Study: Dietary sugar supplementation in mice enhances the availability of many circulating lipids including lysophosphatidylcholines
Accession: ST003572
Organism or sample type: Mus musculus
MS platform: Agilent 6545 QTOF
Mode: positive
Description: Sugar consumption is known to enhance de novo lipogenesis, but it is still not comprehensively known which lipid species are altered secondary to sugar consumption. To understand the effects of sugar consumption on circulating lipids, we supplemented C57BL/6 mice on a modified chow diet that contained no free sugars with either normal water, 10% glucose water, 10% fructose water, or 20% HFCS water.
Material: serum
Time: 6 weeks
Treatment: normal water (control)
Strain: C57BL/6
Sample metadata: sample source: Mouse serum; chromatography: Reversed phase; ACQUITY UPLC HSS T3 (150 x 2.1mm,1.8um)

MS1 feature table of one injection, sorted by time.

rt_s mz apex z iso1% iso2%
394 214.9 3.5e2 - - -
394 1144.7 5.8e2 - - -
395 570.5 1.2e3 1 44 -
395 440.4 5.3e2 - - -
395 588.8 2.9e2 - - -
395 892.5 3.8e2 - - -
396 526.4 1.2e3 1 42 -
396 412.9 4.7e2 - - -
398 501.4 3.5e2 - - -
398 864.5 2.8e2 - - -
399 283.3 1.2e3 - - -
400 748.8 9.1e2 - - -
401 526.4 1.2e3 - - -
401 184.1 4.9e2 - - -
401 528.4 3.3e2 - - -
402 335.3 2.8e2 - - -
402 369.4 3.9e2 - - -
403 293.3 6.6e2 - - -
404 263.2 3.4e2 - - -
404 908.6 3.1e2 - - -
405 672.4 2.9e2 - - -
405 283.3 1.5e3 - - -
405 634.5 3.1e2 - - -
406 483.4 4.4e2 - - -
407 434.8 3.0e2 - - -
408 528.9 3.2e2 - - -
408 1298.7 3.2e2 - - -
409 482.4 1.5e3 - - -
409 321.2 9.1e2 - - -
409 908.6 3.4e2 - - -
409 572.4 3.3e2 - - -
409 499.3 3.2e2 - - -
409 820.5 3.1e2 - - -
410 239.1 4.0e2 - - -
411 498.3 1.0e3 - - -
411 776.5 3.7e2 - - -
411 570.5 3.4e2 - - -
412 411.2 1.5e3 1 29 -
412 512.3 4.7e2 - - -
413 283.3 1.4e3 - - -
413 820.5 2.9e2 - - -
414 264.9 4.0e2 - - -
414 864.5 3.8e2 - - -
415 438.4 1.1e3 - - -
416 660.8 3.1e2 - - -
418 257.3 3.9e2 - - -
418 610.8 3.6e2 - - -
419 434.8 3.2e2 - - -
420 650.4 5.3e2 - - -
420 425.2 2.8e2 - - -
421 195.1 4.0e2 - - -
422 528.4 2.9e2 - - -
423 482.3 8.3e2 1 33 -
423 214.9 3.5e2 - - -
423 572.4 3.5e2 - - -
424 498.3 5.1e2 - - -
424 394.4 5.1e2 - - -
424 411.2 6.0e2 - - -
424 616.5 4.0e2 - - -
426 1298.7 2.8e2 - - -
427 748.8 9.9e2 - - -
428 1320.7 3.6e2 - - -
428 528.9 3.2e2 - - -
432 352.3 4.3e2 - - -
432 722.3 3.7e2 - - -
433 1166.7 3.2e2 - - -
434 527.4 3.5e2 - - -
434 292.3 5.5e2 - - -
435 546.4 6.7e2 - - -
435 374.4 4.9e2 - - -
435 760.5 4.7e2 - - -
435 214.9 3.7e2 - - -
435 610.8 3.4e2 - - -
435 672.5 3.4e2 - - -
435 528.9 3.3e2 - - -
435 820.5 2.9e2 - - -
438 864.5 3.9e2 - - -
438 434.8 3.5e2 - - -
438 372.4 3.4e2 - - -
438 848.6 3.0e2 - - -
439 528.4 3.5e2 - - -
439 672.5 2.9e2 - - -
439 264.9 3.8e2 - - -
440 776.5 3.4e2 - - -
440 792.8 7.5e2 - - -
440 804.5 4.4e2 - - -
440 616.5 4.1e2 - - -
444 628.5 4.1e2 - - -
444 460.5 3.2e2 - - -
445 676.3 8.7e2 1 56 -
445 804.6 3.8e2 - - -
445 672.5 3.3e2 - - -
446 752.4 1.9e3 1 45 -
446 848.5 4.7e2 - - -
446 835.3 4.5e2 - - -
446 861.5 4.1e2 - - -
446 338.3 3.0e2 - - -
447 697.3 6.2e2 1 41 -
447 874.5 5.9e2 - - -
447 1360.7 4.8e2 1 84 -
